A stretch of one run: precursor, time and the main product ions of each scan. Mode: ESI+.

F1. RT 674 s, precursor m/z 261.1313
86.095: 87
110.964: 78
180.053: 81
191.902: 55
199.166: 64
201.947: 87
228.100: 87
232.901: 66
242.018: 43
251.887: 98
259.109: 84
261.130: 999

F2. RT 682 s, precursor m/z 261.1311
86.097: 75
127.026: 116
147.069: 150
150.988: 110
244.110: 133
259.115: 79
261.127: 999

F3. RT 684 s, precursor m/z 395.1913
75.049: 92
99.045: 297
109.034: 87
114.065: 92
127.040: 75
141.049: 80
155.047: 83
155.071: 999
191.002: 100
258.022: 102
270.087: 92
368.194: 92
377.286: 85
393.298: 447

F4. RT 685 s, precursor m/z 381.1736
75.041: 162
99.043: 182
127.040: 133
128.072: 158
155.070: 999
156.072: 125
173.080: 125
283.881: 198
304.925: 121
320.277: 146
322.134: 146
322.215: 178
350.321: 150
361.277: 150

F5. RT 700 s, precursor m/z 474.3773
121.102: 54
123.116: 53
128.054: 70
134.029: 47
145.100: 59
177.030: 67
251.052: 53
315.304: 60
363.169: 119
400.362: 176
419.236: 47
456.363: 159
458.367: 67
474.375: 999

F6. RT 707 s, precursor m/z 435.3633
84.046: 54
98.984: 999
100.988: 34
116.996: 108
392.425: 32
393.420: 31

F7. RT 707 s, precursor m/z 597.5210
115.088: 474
116.072: 176
121.104: 75
133.096: 106
158.097: 61
309.014: 61
312.301: 80
351.295: 176
355.299: 64
369.316: 93
561.508: 70
580.511: 108
595.273: 61
597.523: 999

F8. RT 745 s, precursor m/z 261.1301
109.102: 107
113.980: 43
138.100: 129
194.071: 136
211.166: 47
233.908: 90
235.862: 143
236.832: 147
261.130: 999

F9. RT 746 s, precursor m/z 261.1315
90.977: 21
113.061: 18
179.172: 23
199.173: 25
224.886: 18
226.891: 17
229.887: 35
231.904: 35
236.881: 47
249.920: 24
254.890: 18
259.117: 130
259.192: 18
261.130: 999

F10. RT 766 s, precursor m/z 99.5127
87.006: 133
88.005: 163
96.011: 272
97.010: 999

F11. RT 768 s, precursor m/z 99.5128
87.004: 349
88.002: 139
89.006: 106
89.950: 83
94.938: 103
96.009: 44
97.010: 999
98.007: 109

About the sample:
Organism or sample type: Homo sapiens
Instrument: maXis
Extract: 90% ethanol
Material: feces (swab extract)
Study: AMG 500 09202016
